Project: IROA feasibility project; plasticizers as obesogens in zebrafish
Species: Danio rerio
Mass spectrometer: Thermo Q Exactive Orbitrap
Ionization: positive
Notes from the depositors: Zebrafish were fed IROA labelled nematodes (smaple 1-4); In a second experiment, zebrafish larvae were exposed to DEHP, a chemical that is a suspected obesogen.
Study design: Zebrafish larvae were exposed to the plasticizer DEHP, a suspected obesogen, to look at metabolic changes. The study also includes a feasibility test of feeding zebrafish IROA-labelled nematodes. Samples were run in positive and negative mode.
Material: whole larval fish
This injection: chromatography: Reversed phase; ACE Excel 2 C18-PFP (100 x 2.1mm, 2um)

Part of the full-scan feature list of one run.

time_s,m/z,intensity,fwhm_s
42,225.015,7.9e4,3
42,195.003,7.6e4,2
42,261.037,3.3e5,3
42,185.032,1.6e5,2
42,112.006,1.5e5,3
42,380.976,7.4e4,2
42,289.161,5.0e4,2
42,127.021,4.8e4,2
42,113.023,4.7e4,2
42,111.012,4.5e4,3
42,171.005,1.9e5,2
42,190.082,1.8e5,3
42,215.069,1.5e5,1
42,247.103,1.2e5,2
42,131.930,1.2e5,2
42,152.031,6.9e4,4
42,154.016,5.9e4,2
42,350.084,5.8e4,1
42,91.052,5.7e4,2
42,170.092,3.2e5,2
42,283.000,1.2e5,2
42,84.064,9.3e4,10
42,151.047,8.9e4,2
42,245.079,8.5e4,2
42,232.139,5.6e4,2
42,191.040,5.0e4,3
42,149.940,4.4e4,2
43,106.086,3.1e5,2
43,172.957,1.8e5,2
43,231.028,1.5e5,2
43,293.145,1.0e5,1
43,233.026,5.9e4,3
43,206.124,5.6e4,1
43,429.067,4.4e4,1
43,70.012,3.5e5,1
43,131.047,8.1e4,3
43,121.062,7.4e4,2
43,76.076,6.9e4,2
43,316.994,6.5e4,2
43,331.091,5.1e4,1
43,135.506,4.3e4,2
43,183.086,4.3e4,2
43,269.018,2.0e5,2
43,142.048,2.0e5,2
43,89.035,1.7e5,141
43,168.006,1.4e5,2
43,276.155,1.3e5,3
43,206.055,8.3e4,2
43,219.027,6.7e4,2
43,270.118,6.3e4,2
43,75.031,5.5e4,5
43,172.520,4.8e4,1
43,265.023,1.9e5,2
43,177.086,1.4e5,2
43,141.032,1.0e5,2
43,159.001,7.0e4,2
43,150.038,6.9e4,3
43,179.514,6.6e4,1
43,228.071,5.5e4,3
43,142.496,5.4e4,2
43,365.085,4.4e4,1
44,180.087,3.2e5,3
44,145.050,2.8e5,3
44,140.033,1.4e5,2
44,128.023,1.1e5,2
44,119.018,8.3e4,2
44,140.995,7.8e4,3
44,130.526,3.3e5,2
44,127.039,2.9e5,4
44,85.028,2.5e5,3
44,285.118,1.9e5,3
44,148.536,1.6e5,2
44,79.520,8.9e4,4
44,280.995,7.4e4,2
44,123.044,4.4e4,4
44,138.512,4.3e4,1
44,151.039,2.0e5,2
44,163.060,1.7e5,3
44,188.613,9.5e4,2
44,167.092,5.8e4,3
44,141.527,5.2e4,1
44,119.045,4.9e4,3
44,160.044,4.4e4,2
44,166.600,4.4e4,2
44,138.581,7.2e4,2
44,186.634,4.6e4,2
44,98.512,2.6e5,4
44,134.081,8.1e4,2
44,224.076,7.5e4,2
44,161.526,6.4e4,2
44,117.029,4.7e4,2
45,149.057,2.4e5,2
45,131.034,1.5e5,2
45,142.976,1.3e5,2
45,83.022,1.3e5,3
45,326.107,1.1e5,2
45,284.105,9.7e4,2
45,204.017,8.8e4,3
45,157.537,6.8e4,2
45,164.029,6.5e4,2
45,169.046,6.4e4,2
45,187.126,6.1e4,30
45,184.003,6.0e4,2
45,88.521,5.9e4,4
45,173.034,5.3e4,2
45,166.543,5.0e4,2
45,232.012,5.0e4,2
45,186.007,4.6e4,2
45,234.108,3.4e5,4
45,121.072,2.0e5,2
45,333.060,6.1e4,2
45,229.031,5.8e4,2
45,227.034,5.3e4,2
45,199.975,5.1e4,2
45,115.579,4.8e4,3
45,192.024,4.5e4,2
45,177.062,2.5e5,2
45,221.076,1.2e5,3
45,160.987,8.7e4,2
45,145.577,7.4e4,2
45,152.520,5.8e4,2
45,102.091,5.7e4,3
45,199.044,5.6e4,2
45,115.566,5.0e4,3
45,134.056,4.6e4,2
45,216.072,4.4e4,2
45,261.119,2.1e5,3
45,75.026,9.4e4,2
45,120.514,7.4e4,2
45,161.092,5.4e4,2
45,124.526,4.9e4,3
45,191.065,1.9e5,2
45,204.009,1.2e5,1
45,280.092,7.4e4,2
45,331.099,7.2e4,1
45,113.071,5.5e4,2
45,164.109,4.6e4,2
46,198.084,3.0e5,1
46,150.112,2.6e5,2
46,74.023,1.9e5,2
46,122.586,1.4e5,2
46,248.087,1.1e5,2
46,132.022,6.9e4,2
46,353.080,6.4e4,1
46,186.159,4.6e4,1
46,214.058,4.1e4,1
46,75.044,6.7e4,2
46,136.097,6.7e4,1
46,119.034,5.7e4,2
46,76.076,5.1e4,2
46,173.041,4.9e4,4
46,115.036,3.6e5,2
46,177.007,2.8e5,2
46,365.105,2.1e5,3
46,93.055,1.7e5,2
46,305.113,7.2e4,1
46,95.523,3.3e5,2
46,87.044,2.5e5,1
46,164.128,2.1e5,2
46,192.979,1.3e5,2
46,237.062,1.1e5,2
46,112.028,1.1e5,2
46,306.213,8.3e4,1
46,107.031,7.0e4,2
46,146.081,6.9e4,3
46,262.102,4.9e4,2
47,360.149,3.5e5,2
47,177.134,1.6e5,2
47,84.015,4.8e4,2
47,204.097,2.7e5,4
47,168.990,1.8e5,2
47,200.044,1.8e5,2
47,220.557,8.1e4,2
47,237.180,6.6e4,1
47,191.038,4.7e4,2
47,143.579,3.0e5,2
47,273.120,1.7e5,1
47,356.076,1.4e5,2
47,291.130,1.3e5,3
47,292.103,1.1e5,2
47,183.539,9.4e4,2
47,143.063,9.1e4,2
47,281.207,7.9e4,1
47,142.962,7.9e4,18
47,332.093,6.6e4,2
47,150.979,4.4e4,2
47,86.060,3.2e5,2
47,195.047,1.9e5,2
47,152.584,1.1e5,3
47,274.092,8.4e4,2
47,154.967,5.5e4,99
47,172.082,4.5e4,2
48,137.527,1.9e5,2
48,92.522,1.8e5,74
48,205.081,1.7e5,4
48,116.046,1.7e5,2
48,79.520,1.1e5,1
48,218.113,8.8e4,2
48,119.516,4.4e4,1
48,102.535,4.2e4,3
